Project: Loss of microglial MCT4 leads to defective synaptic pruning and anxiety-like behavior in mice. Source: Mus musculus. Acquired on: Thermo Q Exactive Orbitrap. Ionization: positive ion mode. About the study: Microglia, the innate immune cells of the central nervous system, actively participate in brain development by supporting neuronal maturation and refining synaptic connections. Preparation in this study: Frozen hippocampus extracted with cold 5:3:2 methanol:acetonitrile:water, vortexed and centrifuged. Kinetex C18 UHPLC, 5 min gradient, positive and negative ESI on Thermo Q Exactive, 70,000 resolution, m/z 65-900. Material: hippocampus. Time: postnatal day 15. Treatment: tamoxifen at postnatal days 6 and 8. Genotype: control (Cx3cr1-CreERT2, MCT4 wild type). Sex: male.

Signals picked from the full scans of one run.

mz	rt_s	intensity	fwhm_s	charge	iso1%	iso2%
409.257	120	5.5e3	2	-	-	-
728.558	120	4.0e3	3	-	-	-
398.327	120	3.9e3	2	-	-	-
796.620	120	3.6e3	6	-	-	-
812.046	120	2.9e3	8	-	-	-
228.196	121	8.0e4	2	-	-	-
239.128	121	4.7e4	1	-	-	-
86.097	121	2.7e4	5	-	-	-
83.081	121	9.4e3	4	-	-	-
419.754	121	5.8e3	6	-	-	-
566.346	121	4.9e3	3	-	-	-
132.003	121	4.7e3	6	-	-	-
120.026	122	2.5e3	8	-	-	-
496.340	122	1.3e5	3	1	27	5
325.238	122	1.1e4	5	-	-	-
81.505	122	9.2e3	6	-	-	-
518.322	122	4.6e3	4	-	-	-
87.174	122	3.6e3	4	-	-	-
760.493	122	2.6e3	4	-	-	-
864.647	122	2.2e3	6	-	-	-
296.147	123	3.4e3	2	-	-	-
110.016	123	3.2e3	4	-	-	-
840.640	123	2.6e3	6	-	-	-
360.275	123	2.3e3	3	-	-	-
307.227	123	1.6e4	3	-	-	-
106.951	123	1.2e4	4	-	-	-
158.964	123	4.5e3	4	-	-	-
404.222	123	4.4e3	2	-	-	-
108.081	123	3.9e3	3	-	-	-
410.762	123	2.8e3	6	-	-	-
225.196	124	2.7e4	2	-	-	-
289.216	124	1.0e4	2	-	-	-
90.008	124	2.5e3	4	-	-	-
158.154	124	6.4e4	2	-	-	-
267.175	124	9.6e3	2	-	-	-
274.873	124	4.8e3	8	-	-	-
89.617	124	4.3e3	4	-	-	-
89.953	124	3.0e3	4	-	-	-
81.729	124	2.9e3	4	-	-	-
284.295	124	2.5e3	6	-	-	-
118.123	124	2.5e3	5	-	-	-
341.251	124	2.1e3	5	-	-	-
415.212	125	7.6e4	2	1	23	-
432.239	125	3.6e4	2	-	-	-
453.168	125	1.0e4	2	-	-	-
602.273	125	3.7e3	5	-	-	-
603.276	125	2.5e3	4	-	-	-
791.543	125	2.3e3	5	-	-	-
789.524	125	2.2e3	3	-	-	-
861.619	125	2.1e3	6	-	-	-
113.071	125	2.8e4	2	-	-	-
84.066	125	3.5e3	3	-	-	-
781.593	125	2.4e3	8	-	-	-
144.982	126	3.8e5	10	-	-	-
154.990	126	1.1e5	6	-	-	-
89.953	126	2.8e3	4	-	-	-
414.756	126	2.6e3	7	-	-	-
411.741	126	2.4e3	5	-	-	-
143.061	126	2.0e3	4	-	-	-
748.579	126	1.9e3	4	-	-	-
97.969	126	1.9e3	8	-	-	-
812.522	126	1.6e4	7	1	65	-
102.034	126	1.1e4	7	-	-	-
373.295	126	3.2e3	3	-	-	-
314.269	126	2.8e3	5	-	-	-
775.036	126	2.1e3	3	-	-	-
130.534	127	4.7e4	11	-	-	-
122.547	127	2.0e4	7	-	-	-
113.071	127	3.3e4	2	-	-	-
260.168	127	4.6e3	4	-	-	-
268.227	127	4.6e3	2	-	-	-
364.358	127	2.7e3	4	-	-	-
111.522	127	2.7e3	5	-	-	-
374.319	127	2.5e3	4	-	-	-
84.066	127	1.9e3	8	-	-	-
278.248	128	5.0e3	2	-	-	-
137.988	128	2.2e3	5	-	-	-
81.521	128	2.1e3	3	-	-	-
194.118	129	1.8e3	12	-	-	-
299.258	130	8.5e3	2	-	-	-
281.248	130	6.1e3	4	-	-	-
294.243	130	4.1e3	2	-	-	-
444.764	131	2.4e3	17	-	-	-
140.082	132	5.4e4	3	-	-	-
179.093	132	1.9e4	3	-	-	-
297.197	132	3.1e3	3	-	-	-
132.056	132	2.0e3	5	-	-	-
255.232	132	1.9e3	4	-	-	-
281.190	133	6.8e3	2	-	-	-
84.284	133	4.2e3	3	-	-	-
813.054	133	3.5e3	8	-	-	-
760.528	133	3.1e3	4	-	-	-
864.648	133	2.0e3	4	-	-	-
280.264	133	6.8e4	2	1	21	-
84.731	133	4.5e3	3	-	-	-
263.237	133	4.5e3	2	-	-	-
152.047	133	3.0e3	5	-	-	-
354.286	133	2.7e3	3	-	-	-
783.071	133	1.9e3	4	-	-	-
267.172	134	3.0e4	2	-	-	-
89.507	134	1.8e4	17	-	-	-
84.057	134	1.5e4	6	-	-	-
814.538	134	7.7e3	5	1	41	-
106.046	134	6.6e3	4	-	-	-
90.177	134	6.2e3	3	-	-	-
274.874	134	6.1e3	3	-	-	-
114.092	134	5.6e3	4	-	-	-
343.296	134	4.4e3	6	1	27	-
780.590	134	4.1e3	5	-	-	-
399.770	134	3.5e3	3	-	-	-
84.395	134	2.6e3	7	-	-	-
78.503	134	2.5e3	4	-	-	-
774.603	134	2.3e3	5	-	-	-
81.729	134	2.0e3	9	-	-	-
88.112	134	2.0e3	4	-	-	-
557.095	134	2.7e4	4	-	-	-
103.955	134	2.2e4	3	-	-	-
69.045	134	2.0e4	4	-	-	-
365.136	134	1.8e4	2	-	-	-
79.990	134	1.8e4	4	-	-	-
122.925	134	1.8e4	4	-	-	-
559.093	134	1.3e4	2	-	-	-
482.325	134	1.1e4	14	1	20	-
90.977	134	1.1e4	5	-	-	-
74.097	134	1.1e4	8	-	-	-
799.545	134	9.4e3	5	-	-	-
804.553	134	8.5e3	3	-	-	-
105.954	134	7.5e3	3	-	-	-
106.951	134	6.5e3	3	-	-	-
123.055	134	6.4e3	5	-	-	-
385.347	134	6.1e3	3	-	-	-
89.841	134	5.2e3	5	-	-	-
704.523	134	5.0e3	4	-	-	-
87.399	134	4.4e3	6	-	-	-
414.254	134	4.3e3	4	-	-	-
89.617	134	4.1e3	4	-	-	-
418.238	134	3.6e3	4	-	-	-
155.994	134	3.1e3	9	-	-	-
233.079	134	2.9e3	3	-	-	-
796.527	134	2.7e3	3	-	-	-
519.139	134	2.7e3	6	-	-	-
89.953	134	2.6e3	4	-	-	-
185.115	134	2.5e3	10	-	-	-
117.110	134	2.5e3	3	-	-	-
132.003	134	2.5e3	4	-	-	-
342.861	134	2.2e3	7	-	-	-
862.631	134	2.1e3	10	-	-	-
771.575	134	2.1e3	15	-	-	-
81.988	134	2.0e3	6	-	-	-
87.174	134	2.0e3	12	-	-	-
87.510	134	1.9e3	5	-	-	-
530.325	134	1.9e3	5	-	-	-
384.348	134	1.8e3	7	-	-	-
140.082	135	7.5e4	2	-	-	-
81.045	135	5.1e4	2	-	-	-
163.076	135	4.9e4	2	-	-	-
296.259	135	4.6e4	3	1	13	-
113.071	135	4.5e4	2	-	-	-
343.155	135	2.2e4	2	-	-	-
71.061	135	1.6e4	4	-	-	-
360.181	135	1.2e4	2	-	-	-
117.066	135	9.1e3	3	-	-	-
179.093	135	9.0e3	3	-	-	-
200.201	135	8.1e3	2	-	-	-
118.065	135	4.8e3	3	-	-	-
279.232	135	2.8e3	5	-	-	-
318.241	135	2.1e3	3	-	-	-
705.527	136	1.9e3	7	-	-	-
146.981	136	1.4e5	3	-	-	-
536.166	136	1.7e4	6	1	45	28
83.063	136	1.2e4	3	-	-	-
558.096	136	1.1e4	6	-	-	-
532.385	136	9.6e3	2	-	-	-
560.094	136	3.5e3	7	-	-	-
252.175	136	1.8e3	10	-	-	-
84.064	137	4.3e4	3	-	-	-
226.217	137	9.1e3	2	-	-	-
541.121	138	2.7e3	5	-	-	-
338.342	138	4.3e5	3	1	23	3
282.279	138	2.7e3	4	-	-	-
89.953	138	2.6e3	5	-	-	-
130.050	138	2.1e3	24	-	-	-
410.762	138	1.9e3	7	-	-	-
110.522	139	1.4e4	17	-	-	-
83.058	139	1.4e4	8	-	-	-
84.058	139	1.3e4	5	-	-	-
179.093	139	9.4e3	2	-	-	-
398.327	139	7.0e3	18	1	22	-
90.177	139	6.2e3	7	-	-	-
739.511	139	4.9e3	15	-	-	-
304.300	139	3.9e3	11	-	-	-
523.359	139	3.6e3	5	-	-	-
524.864	139	3.2e3	2	-	-	-
284.295	139	2.5e3	7	-	-	-
101.074	139	2.3e3	5	-	-	-
644.591	139	2.2e3	3	-	-	-
83.052	139	1.8e3	9	-	-	-
140.082	139	3.7e4	2	-	-	-
342.337	139	3.1e3	6	-	-	-
114.066	140	7.6e4	5	1	5	-
74.071	140	4.1e4	3	-	-	-
90.977	140	1.5e4	4	-	-	-
173.079	140	8.3e3	5	-	-	-
152.022	140	7.6e3	4	-	-	-
189.053	140	4.6e3	3	-	-	-
371.102	140	4.3e3	2	-	-	-
190.912	140	4.3e3	4	-	-	-
158.964	140	3.3e3	7	-	-	-
108.081	140	3.3e3	5	-	-	-
256.152	140	2.8e3	3	-	-	-
342.862	140	2.2e3	7	-	-	-
829.556	140	2.0e3	5	-	-	-
122.925	140	1.8e4	5	-	-	-
367.336	140	9.2e3	4	1	33	-
106.951	140	7.6e3	5	-	-	-
258.900	140	7.1e3	5	-	-	-
217.105	140	5.3e3	4	-	-	-
111.520	141	1.6e4	5	-	-	-
84.058	141	1.5e4	3	-	-	-
283.264	141	3.8e3	6	-	-	-
372.348	141	2.8e3	5	-	-	-
85.076	141	2.2e3	4	-	-	-
410.849	141	2.0e3	4	-	-	-
146.981	141	2.8e5	5	-	-	-
105.043	141	5.6e4	4	-	-	-
298.274	141	2.0e4	2	-	-	-
280.264	141	1.5e4	2	-	-	-
144.976	141	4.9e3	5	-	-	-
766.534	141	3.0e3	3	-	-	-
414.254	141	2.6e3	4	-	-	-
78.503	141	2.5e3	6	-	-	-
118.123	141	2.4e3	11	-	-	-
299.259	141	2.4e3	4	-	-	-
84.395	141	2.0e3	6	-	-	-
224.989	141	1.8e3	9	-	-	-
322.296	142	1.7e4	2	-	-	-
305.269	142	1.6e4	2	-	-	-
522.356	142	1.0e4	11	-	-	-
327.251	142	6.4e3	2	-	-	-
261.243	142	5.3e3	2	-	-	-
722.507	142	4.3e3	2	-	-	-
366.322	142	4.2e3	3	-	-	-
349.295	142	3.7e3	3	-	-	-
89.953	142	2.8e3	4	-	-	-
840.555	142	2.3e3	15	-	-	-
92.732	142	2.0e3	11	-	-	-
788.550	142	1.9e3	3	-	-	-
170.118	142	2.0e3	3	-	-	-
140.082	143	3.3e4	4	-	-	-
179.093	143	1.2e4	3	-	-	-
148.087	143	3.2e3	4	-	-	-
135.080	143	2.8e3	3	-	-	-
135.067	143	2.3e3	6	-	-	-
113.017	143	1.9e3	5	-	-	-
327.272	143	7.2e3	9	-	-	-
278.248	143	6.7e3	3	-	-	-
546.400	143	5.2e3	2	-	-	-
502.375	143	3.4e3	3	-	-	-
104.107	144	5.5e4	8	-	-	-
74.071	144	2.7e4	4	-	-	-
84.284	144	5.2e3	7	-	-	-
176.056	144	4.6e3	12	-	-	-
87.399	144	4.2e3	4	-	-	-
206.886	144	3.2e3	6	-	-	-
233.079	144	2.5e3	19	-	-	-
142.123	144	2.3e3	3	-	-	-
117.110	144	2.2e3	21	-	-	-
101.071	145	3.5e5	15	-	-	-
84.058	145	1.6e4	4	-	-	-
172.133	145	1.2e4	3	-	-	-
122.547	145	9.9e3	7	-	-	-
738.508	145	9.1e3	16	-	-	-
89.953	145	3.1e3	4	-	-	-
89.729	145	2.8e3	9	-	-	-
799.039	145	2.6e3	5	-	-	-
838.538	145	2.3e3	10	-	-	-
228.008	145	2.1e3	20	-	-	-
526.293	145	3.9e4	4	1	29	5
798.541	145	3.2e4	3	1	40	-
84.619	145	2.2e4	6	-	-	-
76.039	145	2.0e4	18	-	-	-
86.951	145	1.8e4	10	-	-	-
81.505	145	6.0e3	5	-	-	-
704.523	145	4.9e3	6	-	-	-
156.042	145	2.7e3	11	-	-	-
530.324	145	2.6e3	16	-	-	-
862.630	145	2.4e3	4	-	-	-
185.115	145	2.2e3	12	-	-	-
774.536	145	2.2e3	9	-	-	-
401.246	145	2.0e3	8	-	-	-
87.622	145	1.9e3	9	-	-	-
83.063	146	3.4e4	8	-	-	-
83.064	146	1.4e4	5	-	-	-
74.097	147	1.2e4	11	-	-	-
89.507	147	1.0e4	3	-	-	-
104.107	147	5.9e4	2	-	-	-
554.288	147	5.9e4	3	1	29	-
86.097	147	2.5e4	3	-	-	-
87.062	147	1.1e4	11	-	-	-
84.731	147	5.8e3	10	-	-	-
89.729	147	5.0e3	4	-	-	-
118.123	147	3.8e3	5	-	-	-
84.395	147	3.4e3	5	-	-	-
836.546	147	3.0e3	17	-	-	-
394.875	147	3.0e3	13	-	-	-
766.575	147	2.8e3	23	-	-	-
132.056	147	2.6e3	6	-	-	-
120.026	147	2.6e3	8	-	-	-
209.013	147	2.4e3	12	-	-	-
92.508	147	2.4e3	9	-	-	-
87.174	147	2.4e3	3	-	-	-
397.325	147	2.3e3	6	-	-	-
234.170	147	2.1e3	5	-	-	-
228.232	148	6.0e4	2	1	13	-
90.507	148	2.0e3	19	-	-	-
798.542	148	3.1e4	8	-	-	-
731.542	148	7.9e3	17	-	-	-
330.228	148	5.5e3	3	-	-	-
89.953	148	3.6e3	4	-	-	-
285.258	148	2.8e3	4	-	-	-
580.361	148	2.1e3	3	-	-	-
882.502	148	1.8e3	4	-	-	-
84.057	149	2.1e4	4	-	-	-
74.097	149	1.1e4	13	-	-	-
772.525	149	4.2e3	10	-	-	-
774.601	149	2.9e3	10	-	-	-
146.981	149	4.0e5	4	-	-	-
254.248	149	3.9e5	2	1	17	-
105.042	149	2.1e5	4	-	-	-
808.585	149	1.9e5	28	-	-	-
367.336	149	1.4e5	4	1	29	5
124.087	149	8.8e4	23	-	-	-
114.066	149	6.9e4	4	-	-	-
816.555	149	3.1e4	13	1	53	20
79.990	149	2.7e4	3	-	-	-
103.955	149	2.6e4	3	-	-	-
820.526	149	1.4e4	6	1	54	-
848.558	149	9.8e3	11	1	56	-
274.873	149	9.3e3	7	-	-	-
89.841	149	8.8e3	7	-	-	-
89.507	149	8.7e3	5	-	-	-
770.511	149	8.2e3	6	1	49	-
136.112	149	7.8e3	4	-	-	-
90.177	149	7.6e3	15	-	-	-
846.541	149	7.5e3	4	1	38	-
173.079	149	6.4e3	3	-	-	-
359.241	149	6.2e3	5	-	-	-
145.980	149	5.3e3	6	-	-	-
794.606	149	4.2e3	4	1	44	-
226.952	149	3.7e3	10	-	-	-
410.849	149	3.7e3	5	-	-	-
78.503	149	3.1e3	7	-	-	-
650.440	149	3.0e3	10	-	-	-
84.395	149	2.8e3	5	-	-	-
92.732	149	2.6e3	6	-	-	-
103.006	149	2.6e3	12	-	-	-
92.508	149	2.3e3	3	-	-	-
258.279	149	2.3e3	5	-	-	-
745.592	149	2.2e3	7	-	-	-
148.112	149	2.1e3	6	-	-	-
840.640	149	2.1e3	12	-	-	-
226.159	149	1.9e3	7	-	-	-
785.588	150	3.4e4	29	-	-	-
448.342	150	1.2e4	8	1	41	-
837.620	150	1.0e4	24	-	-	-
84.284	150	6.8e3	6	-	-	-
772.585	150	4.0e3	2	-	-	-
155.155	150	3.2e3	19	-	-	-
383.331	150	2.0e3	3	-	-	-
174.128	151	2.5e3	6	-	-	-
818.603	151	1.9e3	6	-	-	-
502.293	151	3.1e4	4	1	26	-
84.057	151	1.9e4	6	-	-	-
258.900	151	1.1e4	3	-	-	-
274.873	151	1.1e4	2	-	-	-
106.951	151	8.9e3	2	-	-	-
242.926	151	8.2e3	9	-	-	-
760.493	151	2.4e3	12	-	-	-
478.836	151	2.0e3	10	-	-	-
92.508	152	2.2e3	4	-	-	-
526.293	152	5.9e4	4	1	34	5
530.288	152	2.3e4	3	1	30	-
144.978	152	8.6e3	6	-	-	-
148.087	152	2.3e3	4	-	-	-
280.264	153	1.2e5	2	1	20	-
859.604	153	2.4e3	6	-	-	-
84.619	153	2.6e4	6	-	-	-
780.590	153	4.3e3	34	-	-	-
89.953	153	3.8e3	6	-	-	-
78.503	153	3.0e3	5	-	-	-
720.553	153	2.7e3	30	-	-	-
87.175	153	2.4e3	3	-	-	-
92.732	153	2.1e3	3	-	-	-
748.613	153	2.0e3	8	-	-	-
74.071	154	2.7e4	3	-	-	-
242.248	154	2.5e4	2	1	16	-
814.629	154	4.2e3	11	1	64	-
336.326	154	3.6e3	4	-	-	-
84.395	154	2.9e3	5	-	-	-
886.631	154	2.1e3	5	-	-	-
